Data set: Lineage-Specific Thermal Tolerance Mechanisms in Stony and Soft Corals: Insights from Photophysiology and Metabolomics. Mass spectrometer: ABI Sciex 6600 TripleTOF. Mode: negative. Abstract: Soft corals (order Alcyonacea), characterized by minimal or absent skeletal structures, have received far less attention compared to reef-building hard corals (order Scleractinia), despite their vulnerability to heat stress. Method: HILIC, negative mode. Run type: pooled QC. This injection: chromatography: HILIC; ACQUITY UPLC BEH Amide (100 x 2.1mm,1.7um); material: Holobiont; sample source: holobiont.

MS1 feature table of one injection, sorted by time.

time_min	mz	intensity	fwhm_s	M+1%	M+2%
1.56	575.186	3.4e3	7	-	-
1.56	141.055	2.7e3	3	-	-
1.56	828.601	2.4e3	3	-	-
1.57	935.575	4.3e4	21	57	-
1.57	383.279	4.3e4	6	24	-
1.57	253.092	1.7e4	9	-	-
1.57	593.316	1.6e4	7	30	-
1.57	489.305	1.6e4	11	28	-
1.57	549.322	1.5e4	7	-	-
1.57	347.257	1.2e4	6	-	-
1.57	591.298	1.0e4	5	-	-
1.57	487.288	9.7e3	7	-	-
1.57	558.290	8.7e3	11	-	-
1.57	1019.567	6.8e3	5	-	-
1.58	230.068	1.5e4	55	-	-
1.58	250.071	1.5e4	29	-	-
1.58	923.537	3.7e3	7	-	-
1.58	244.028	3.7e3	19	-	-
1.58	218.030	2.9e3	3	-	-
1.60	367.114	3.1e4	51	-	-
1.60	243.017	2.0e4	17	-	-
1.60	114.935	9.4e3	76	-	-
1.60	122.975	8.4e3	53	-	-
1.60	481.255	8.3e3	17	-	-
1.60	565.329	5.2e3	7	-	-
1.60	521.248	4.9e3	8	-	-
1.60	317.210	4.7e3	11	-	-
1.60	525.132	4.2e3	9	-	-
1.60	151.998	3.1e3	8	-	-
1.60	253.216	2.9e3	5	-	-
1.61	401.147	2.7e4	23	-	-
1.61	75.009	2.4e4	28	-	-
1.61	485.273	1.7e4	8	27	-
1.61	589.283	1.5e4	9	41	-
1.61	535.303	1.4e4	18	-	-
1.61	198.040	9.1e3	19	-	-
1.61	463.290	8.8e3	8	-	-
1.61	1037.560	8.4e3	27	-	-
1.61	521.253	7.2e3	5	-	-
1.61	376.087	6.8e3	25	-	-
1.61	484.116	6.5e3	17	-	-
1.61	337.102	5.9e3	30	-	-
1.61	391.131	5.1e3	16	-	-
1.61	281.067	4.4e3	5	-	-
1.61	741.514	4.4e3	6	-	-
1.61	356.116	3.5e3	11	-	-
1.61	483.157	3.2e3	6	-	-
1.62	567.306	1.0e4	7	-	-
1.62	933.547	6.9e3	7	-	-
1.62	938.570	6.7e3	11	-	-
1.62	901.634	2.9e3	3	-	-
1.63	467.139	1.9e4	25	26	-
1.63	273.055	1.9e4	11	-	-
1.63	545.290	1.6e4	4	28	-
1.63	581.202	1.4e4	17	28	-
1.63	587.164	1.2e4	25	-	-
1.63	523.305	8.1e3	7	-	-
1.63	203.055	4.9e3	13	-	-
1.63	398.102	4.6e3	10	-	-
1.63	368.213	3.9e3	9	-	-
1.63	227.201	3.1e3	13	-	-
1.64	1061.566	4.3e4	27	58	28
1.64	1035.550	2.5e4	29	55	-
1.64	1059.550	1.1e4	23	64	-
1.64	891.582	9.6e3	11	52	-
1.64	253.048	8.6e3	27	-	-
1.64	142.050	8.2e3	32	-	-
1.64	267.097	8.2e3	17	-	-
1.64	394.225	7.8e3	17	-	-
1.64	353.097	6.9e3	36	-	-
1.64	969.524	6.8e3	27	54	-
1.64	996.541	6.5e3	19	-	-
1.64	559.301	5.7e3	25	-	-
1.64	393.225	5.7e3	36	-	-
1.64	283.066	5.6e3	13	-	-
1.64	889.571	5.4e3	8	-	-
1.64	570.191	5.4e3	12	-	-
1.64	414.095	4.7e3	9	-	-
1.64	1033.537	4.3e3	27	-	-
1.64	199.062	4.1e3	24	-	-
1.64	402.150	3.9e3	20	-	-
1.64	154.033	3.8e3	14	-	-
1.64	343.081	2.6e3	5	-	-
1.65	994.537	1.7e4	27	-	-
1.65	387.135	1.3e4	17	-	-
1.65	871.592	1.1e4	10	-	-
1.65	368.115	6.8e3	36	-	-
1.65	346.094	6.3e3	10	-	-
1.65	737.412	4.8e3	16	-	-
1.65	474.260	4.8e3	30	-	-
1.65	267.145	4.6e3	50	-	-
1.65	793.537	3.8e3	7	-	-
1.65	216.050	3.4e3	7	-	-
1.65	321.072	3.2e3	6	-	-
1.65	197.080	3.0e3	4	-	-
1.65	220.027	2.6e3	5	-	-
1.66	538.312	4.4e4	9	36	-
1.66	201.149	2.9e4	5	-	-
1.66	241.082	2.5e4	10	-	-
1.66	257.058	1.1e4	35	-	-
